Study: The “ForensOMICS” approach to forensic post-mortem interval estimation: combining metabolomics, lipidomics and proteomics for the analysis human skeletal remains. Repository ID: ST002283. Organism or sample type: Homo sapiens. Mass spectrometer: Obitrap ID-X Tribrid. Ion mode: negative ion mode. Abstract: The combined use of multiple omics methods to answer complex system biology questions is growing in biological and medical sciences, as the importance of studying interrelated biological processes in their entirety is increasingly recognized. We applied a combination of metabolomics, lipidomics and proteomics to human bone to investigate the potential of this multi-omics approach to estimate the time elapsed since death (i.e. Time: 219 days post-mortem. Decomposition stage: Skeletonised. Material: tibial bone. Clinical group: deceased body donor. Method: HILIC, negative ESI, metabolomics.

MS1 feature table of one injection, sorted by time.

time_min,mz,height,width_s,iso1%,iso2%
1.94,1090.715,7.3e4,6,-,-
1.94,729.495,6.5e4,10,-,-
1.94,778.448,6.2e4,4,-,-
1.94,410.160,4.6e4,5,-,-
1.94,1076.699,4.5e4,4,-,-
1.94,510.233,4.4e4,7,-,-
1.94,579.065,4.4e4,7,-,-
1.94,545.246,4.2e4,5,-,-
1.94,1078.684,3.8e4,9,-,-
1.94,801.094,3.7e4,8,-,-
1.94,716.403,3.6e4,8,-,-
1.94,528.069,3.3e4,3,-,-
1.94,493.068,3.0e4,4,-,-
1.94,519.116,2.8e4,4,-,-
1.95,794.501,7.0e4,7,41,-
1.95,389.075,6.3e4,5,-,-
1.95,555.125,2.8e4,5,-,-
1.95,385.142,2.7e4,3,-,-
1.96,758.455,7.7e4,3,-,-
1.96,1121.624,4.2e4,6,-,-
1.96,768.521,3.5e4,6,-,-
1.96,687.375,3.4e4,10,-,-
1.96,498.248,2.9e4,3,-,-
1.97,356.185,9.1e4,6,28,-
1.97,764.526,8.7e4,6,-,-
1.97,980.477,8.2e4,8,68,-
1.97,784.472,8.1e4,7,43,-
1.97,694.427,7.1e4,5,-,-
1.97,715.401,6.7e4,8,-,-
1.97,906.441,6.1e4,5,61,-
1.97,1160.700,6.0e4,5,-,-
1.97,1091.719,5.9e4,6,-,-
1.97,859.472,5.0e4,9,-,-
1.97,854.409,4.9e4,5,-,-
1.97,705.372,4.8e4,7,-,-
1.97,503.357,4.8e4,7,-,-
1.97,421.028,4.4e4,6,-,-
1.97,375.023,4.2e4,9,-,-
1.97,1124.700,3.8e4,5,-,-
1.97,517.214,3.8e4,4,-,-
1.97,1094.692,3.6e4,5,-,-
1.97,539.429,3.4e4,6,-,-
1.97,854.457,2.9e4,4,-,-
1.98,746.458,1.3e5,5,52,-
1.98,387.285,8.6e4,5,-,-
1.98,861.507,7.9e4,5,40,-
1.98,611.147,7.8e4,6,-,-
1.98,408.189,7.2e4,6,-,-
1.98,429.298,5.7e4,13,-,-
1.98,958.492,5.6e4,7,85,-
1.98,1144.693,5.4e4,5,-,-
1.98,809.454,5.4e4,8,-,-
1.98,1034.636,4.9e4,3,-,-
1.98,750.510,4.7e4,6,-,-
1.98,587.318,4.0e4,3,-,-
1.98,598.300,4.0e4,6,-,-
1.98,660.398,3.9e4,8,-,-
1.98,684.337,3.8e4,4,-,-
1.98,813.507,3.6e4,7,-,-
1.98,471.346,3.4e4,7,-,-
1.98,740.300,3.3e4,6,-,-
1.98,878.517,2.8e4,6,-,-
1.98,479.106,2.8e4,5,-,-
1.99,543.160,1.1e5,6,28,-
1.99,782.435,1.0e5,5,55,45
1.99,497.026,5.5e4,9,-,-
1.99,553.330,5.3e4,5,47,-
1.99,632.385,4.5e4,5,-,-
1.99,485.281,4.0e4,5,-,-
1.99,423.160,3.8e4,6,-,-
1.99,679.134,3.8e4,5,-,-
2.00,475.173,1.6e5,6,25,-
2.00,858.471,1.4e5,7,-,-
2.00,367.229,1.1e5,7,26,-
2.00,793.465,9.4e4,6,-,-
2.00,439.352,9.4e4,5,26,-
2.00,827.522,8.4e4,6,-,-
2.00,832.473,7.3e4,3,43,-
2.00,602.087,6.7e4,5,38,-
2.00,883.490,5.5e4,7,73,-
2.00,507.029,5.4e4,16,50,-
2.00,1104.732,5.4e4,5,56,-
2.00,699.074,5.0e4,5,-,-
2.00,575.067,4.6e4,5,-,-
2.00,843.465,4.3e4,8,-,-
2.00,822.435,4.1e4,6,-,-
2.00,465.054,4.1e4,8,-,-
2.00,1048.649,3.9e4,5,-,-
2.00,943.547,3.7e4,5,-,-
2.00,447.331,3.3e4,6,-,-
2.00,395.315,3.2e4,9,-,-
2.00,912.501,3.0e4,3,-,-
2.00,404.289,2.8e4,13,-,-
2.00,367.137,2.8e4,14,-,-
2.00,527.136,2.8e4,2,-,-
2.00,625.260,2.7e4,6,-,-
2.01,796.515,1.6e5,9,-,-
2.01,868.425,1.5e5,5,68,21
2.01,771.438,1.5e5,4,49,-
2.01,671.472,1.3e5,5,52,-
